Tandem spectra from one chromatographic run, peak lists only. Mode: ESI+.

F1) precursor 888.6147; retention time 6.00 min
mz,intensity
147.0669,7
161.1301,6
183.0998,8
203.1798,21
221.0827,19
428.1321,6
429.0897,6
451.2961,8
627.5416,24
628.5384,43
629.5495,86
630.0701,5
777.4754,6
803.5422,16
830.5678,100
831.5646,11
831.7557,9

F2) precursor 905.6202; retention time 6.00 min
mz,intensity
184.0721,100
283.0193,7
478.2630,5
627.5336,5
629.5480,18
635.1375,8
722.5208,10

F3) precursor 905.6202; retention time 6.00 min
mz,intensity
184.0731,100
270.2287,21
371.0988,32
429.0868,22
627.5338,9
628.5349,98
629.5501,47
629.5901,20
720.5072,11
830.5678,30

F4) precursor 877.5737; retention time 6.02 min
mz,intensity
184.0743,35
617.5423,8
695.5032,51
787.0257,14
818.4742,5
819.4910,100

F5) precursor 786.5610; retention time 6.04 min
mz,intensity
184.0701,12
185.0760,29
207.9977,8
601.5134,10
645.4844,7
768.5349,7
786.5532,100

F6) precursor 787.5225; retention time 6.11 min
mz,intensity
184.0732,10
221.0828,5
298.1924,5
337.2711,6
646.4903,3
647.5042,100
675.5000,3
787.5228,32

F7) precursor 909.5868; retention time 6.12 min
mz,intensity
184.0742,100
283.0263,6
505.0827,5
605.3120,11
828.5464,82

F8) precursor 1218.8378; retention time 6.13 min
mz,intensity
742.5054,5
769.4781,12
770.4741,17
802.5380,45
803.5349,60
804.5476,30
828.5536,100
829.5547,36

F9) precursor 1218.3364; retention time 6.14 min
mz,intensity
802.5233,34
803.5450,5
804.5466,38
828.5514,100
830.5596,22

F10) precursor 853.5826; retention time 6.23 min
mz,intensity
83.0871,8
86.0971,8
146.9789,4
429.0843,6
671.5018,57
795.4947,100
796.4994,7

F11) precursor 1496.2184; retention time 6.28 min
mz,intensity
184.0715,14
719.3461,5
732.5544,100
733.5593,33
758.5752,24
806.5677,12

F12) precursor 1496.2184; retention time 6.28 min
mz,intensity
184.0713,19
705.5867,8
706.5936,4
732.5535,100
733.5587,25
738.6775,8

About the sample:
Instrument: 6560 Q-TOF LC/MS
Preparation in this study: Lipid extraction of zebrafish liver; LC-MS/MS on an Agilent 6560 ion mobility Q-TOF, MS2 acquisition of pooled QC samples.
Study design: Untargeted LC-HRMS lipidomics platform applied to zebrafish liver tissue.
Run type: pooled QC
Study: Lipidomics of zebrafish liver tissues
Tags: lipidomics
